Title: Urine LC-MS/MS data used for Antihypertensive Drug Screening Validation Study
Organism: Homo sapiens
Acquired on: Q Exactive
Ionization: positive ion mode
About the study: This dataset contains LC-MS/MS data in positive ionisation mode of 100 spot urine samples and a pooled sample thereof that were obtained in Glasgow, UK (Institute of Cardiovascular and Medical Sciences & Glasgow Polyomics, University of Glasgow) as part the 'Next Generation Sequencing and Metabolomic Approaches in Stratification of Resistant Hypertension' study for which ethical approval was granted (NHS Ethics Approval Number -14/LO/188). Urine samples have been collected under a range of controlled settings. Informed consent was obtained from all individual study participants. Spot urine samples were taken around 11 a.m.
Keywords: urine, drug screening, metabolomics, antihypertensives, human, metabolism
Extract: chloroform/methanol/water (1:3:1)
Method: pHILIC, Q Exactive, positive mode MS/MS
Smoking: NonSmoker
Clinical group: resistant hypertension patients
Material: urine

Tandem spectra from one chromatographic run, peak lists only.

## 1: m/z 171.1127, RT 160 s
171.1134 75
154.0867 3
125.1076 100
108.0805 10
89.0709 13
84.0810 7
83.0851 4
72.0446 29
57.0574 8
55.0543 10

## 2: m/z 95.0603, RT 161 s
95.0601 31
68.0496 8
54.0342 69
53.9977 100

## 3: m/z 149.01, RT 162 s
125.9975 100
121.9667 6
115.1397 3
106.9334 3
73.0644 5
69.9649 2
62.9294 45
59.0494 5

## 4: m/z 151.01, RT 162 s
151.0114 16
127.9958 100
89.0596 29
81.0447 9
64.9275 76

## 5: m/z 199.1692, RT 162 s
158.1549 5
111.1163 63
83.0858 3
74.0964 3
71.9118 2
69.0700 100
58.8982 2
57.0700 3
55.0547 17
53.0023 9

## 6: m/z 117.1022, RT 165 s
117.1026 9
100.1125 8
100.0752 55
80.0246 6
74.0964 100
72.0445 75
59.0493 8
50.0792 6
50.0594 6

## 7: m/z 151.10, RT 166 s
147.9144 7
127.9954 100
89.0595 14
88.8924 6
80.0179 5
70.8785 8
67.9592 6
64.9274 59
55.9798 5

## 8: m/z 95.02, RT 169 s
68.0497 3
67.0294 3
54.0343 75
53.9978 100

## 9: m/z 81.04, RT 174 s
54.0343 100
53.9978 32

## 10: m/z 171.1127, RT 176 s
171.1132 82
125.1075 100
108.0804 7
100.1115 2
89.0707 14
84.0810 4
83.0851 3
72.0445 30
57.0578 9
55.0548 12

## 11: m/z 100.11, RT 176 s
100.1115 27
83.0851 100
75.9389 15
58.0290 23
55.0547 66

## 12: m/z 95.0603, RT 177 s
95.0600 33
86.9087 3
68.0496 4
67.0294 2
62.9019 2
54.0342 76
53.9977 100

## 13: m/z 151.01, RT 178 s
151.0114 11
127.9956 100
123.9649 6
92.8830 5
91.0972 5
89.0596 13
80.8768 5
64.9275 51

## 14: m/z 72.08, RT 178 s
72.0811 100
64.0409 3
62.3510 3
57.0574 19
56.6277 3
56.2673 3
55.0547 23

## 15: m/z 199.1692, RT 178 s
158.1550 12
128.9904 2
111.1164 67
105.1316 2
83.0851 4
74.0964 3
73.0709 2
69.0701 100
55.0544 23
53.0027 4

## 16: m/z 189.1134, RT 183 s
189.1125 71
148.0865 44
118.0738 5
107.0603 100
85.0792 5
66.0339 40
62.9819 34

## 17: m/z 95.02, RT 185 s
68.0496 2
67.0289 3
54.0343 73
53.9978 100

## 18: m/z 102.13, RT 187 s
102.1282 100
74.0964 11
61.0398 78
58.0655 10
57.0447 5

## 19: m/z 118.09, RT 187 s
81.1111 16
59.0730 53
58.0655 100
52.0061 11

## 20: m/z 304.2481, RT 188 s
199.1681 13
111.1164 100
91.0543 5
83.0858 3
69.0700 90
55.0544 14
53.0024 7

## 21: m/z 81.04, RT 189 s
54.0343 100
53.9978 31

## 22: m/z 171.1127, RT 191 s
171.1131 77
125.1075 100
108.0804 11
100.1115 2
89.0708 13
84.0809 8
83.0858 2
72.0446 30
57.0575 13
55.0543 11

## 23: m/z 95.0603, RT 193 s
95.0601 24
68.0496 4
54.0343 66
53.9978 100

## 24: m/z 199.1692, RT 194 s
158.1549 7
111.1163 66
74.0964 4
71.0492 2
69.0700 100
55.0548 16
53.0027 7

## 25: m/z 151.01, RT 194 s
151.0114 19
135.0558 6
127.9957 100
123.9635 8
113.0863 5
89.0595 25
64.9275 48

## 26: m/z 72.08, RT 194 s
72.0806 100
69.6612 4
57.9842 3
57.0574 16
55.0543 23
53.9390 3
53.4020 3

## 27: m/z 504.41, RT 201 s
496.7989 5
387.3448 5
322.2332 8
161.0269 6
143.0163 100
115.0215 23
108.0261 5
89.0053 53
74.0299 5
55.0183 67

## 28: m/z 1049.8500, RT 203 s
331.2169 10
330.2186 14
329.2132 15
161.0270 11
145.0109 36
144.0193 21
143.0163 100
115.0213 18
91.0017 14
89.0054 40

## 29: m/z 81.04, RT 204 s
54.0343 100
53.9978 40

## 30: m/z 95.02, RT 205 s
67.0289 2
54.0343 79
53.9978 100

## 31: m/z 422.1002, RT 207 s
422.1021 17
376.0576 13
346.0840 10
318.0551 51
286.0276 88
258.0303 100
230.0371 55
167.0720 22
139.0548 19
126.0459 9

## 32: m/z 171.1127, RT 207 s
171.1133 72
125.1077 100
108.0805 6
100.1125 5
89.0707 19
84.0802 7
83.0851 7
72.0445 40
57.0574 6
55.0543 16

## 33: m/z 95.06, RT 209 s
95.0601 16
77.9652 2
68.0497 4
67.0289 2
63.0958 2
54.0343 68
53.9978 100

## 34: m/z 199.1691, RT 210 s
158.1550 7
111.1164 72
83.0852 3
71.0492 2
69.0700 100
67.0544 3
55.0544 16
53.0023 10

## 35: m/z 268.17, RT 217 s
120.0527 18
119.0495 13
116.9946 2
98.9840 100
92.0572 7
91.0544 7
65.0387 2

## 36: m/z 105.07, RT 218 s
105.0701 100
103.0546 8
79.0544 38
53.0389 18

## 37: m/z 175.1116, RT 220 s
175.1120 23
142.0769 2
131.0860 10
119.0495 100
116.0628 3
105.0702 9
101.8995 2
91.0542 44
65.0865 2
65.0387 8

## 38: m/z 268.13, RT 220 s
130.0657 4
122.0677 3
120.0525 30
119.0497 24
116.9946 4
98.9838 100
92.0579 10
91.0542 12
69.0335 4
65.0387 2

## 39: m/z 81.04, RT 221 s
54.0343 100
53.9978 37

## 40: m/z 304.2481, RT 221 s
199.1686 13
111.1165 100
83.0851 2
71.0492 2
69.0700 71
55.0548 11
53.0025 6

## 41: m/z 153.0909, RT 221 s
153.0920 18
111.0809 100
95.0487 9
93.0701 26
91.0544 9
79.0045 4
55.0547 6

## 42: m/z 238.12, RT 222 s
214.8947 52
191.8781 100
187.8832 11
173.8704 7
120.0526 34
119.0497 26
92.0572 11
91.0543 11
65.0387 3
64.9275 50

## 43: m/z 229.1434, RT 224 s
151.0747 10
141.0907 17
113.0602 15
113.0236 8
103.0386 6
95.0855 9
85.0650 4
83.0492 100
67.0544 7
55.0546 20

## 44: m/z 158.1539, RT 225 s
158.1549 100
117.1014 2
102.0910 38
72.0804 2
70.0649 2
57.0702 19
55.0640 1
53.0026 3

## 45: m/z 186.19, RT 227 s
144.9828 27
130.1599 18
130.1219 14
121.9665 100
112.0476 4
111.0442 4
74.0601 20
62.9294 97
57.0704 5
57.0336 4

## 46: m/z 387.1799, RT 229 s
121.0647 11
119.0497 13
105.0702 100
103.0546 6
93.0701 10
91.0544 12
79.0546 11
69.0336 6
65.0387 2
53.0390 7

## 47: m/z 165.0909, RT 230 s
165.0909 71
148.0870 39
147.0803 100
123.0809 65
119.0855 42
107.0605 57
105.0703 46
91.0544 90
83.0600 18
79.0545 16

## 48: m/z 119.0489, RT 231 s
119.0497 30
117.0702 4
109.0656 5
91.0543 100
75.9823 3
67.0544 4
65.0387 38

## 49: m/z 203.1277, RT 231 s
185.1172 6
177.0444 4
158.1549 6
111.0443 100
105.0702 4
101.0599 57
87.0441 8
59.0494 19
57.0700 7

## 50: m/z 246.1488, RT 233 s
246.1488 13
204.1024 20
186.0903 19
158.0961 8
146.0602 23
143.0732 3
128.0493 2
111.0441 100
94.0648 28
53.0389 2

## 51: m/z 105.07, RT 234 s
105.0701 100
103.0546 20
96.9959 4
79.0544 35
53.0389 17

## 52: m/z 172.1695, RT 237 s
172.1692 100
130.8273 1
130.1586 15
126.9555 1
116.1068 19
74.0964 2
60.0444 17
57.0702 9
53.0023 1

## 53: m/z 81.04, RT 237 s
54.0343 100
53.9977 43

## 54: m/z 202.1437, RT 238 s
160.1333 17
156.1389 13
114.1281 100
102.0909 3
55.0544 9

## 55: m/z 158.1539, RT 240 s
158.1531 100
102.0911 32
92.0899 1
57.0702 16
53.0023 1

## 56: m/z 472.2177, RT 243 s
279.1577 9
261.1483 11
165.0908 100
137.0958 13
122.0729 6
119.0856 6
109.1011 5
91.0543 3
86.0960 6
67.0545 7

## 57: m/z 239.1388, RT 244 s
239.1413 11
197.1289 20
193.1350 5
134.0963 100
119.0732 3
106.0651 4
91.0542 5
84.0810 20
80.0497 9
67.0544 5

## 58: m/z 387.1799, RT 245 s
121.0646 11
119.0497 17
105.0702 100
103.0545 8
95.0494 3
93.0701 10
91.0544 14
79.0545 12
69.0336 6
53.0390 8

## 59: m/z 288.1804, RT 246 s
253.1439 71
235.1333 100
217.1231 18
189.1277 21
151.0748 17
137.0594 16
135.0809 30
91.0544 29
69.0700 24
55.0547 17

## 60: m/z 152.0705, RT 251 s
152.0709 46
134.0595 30
110.0596 100
107.0488 15
92.0497 7
65.0387 5
63.9443 3
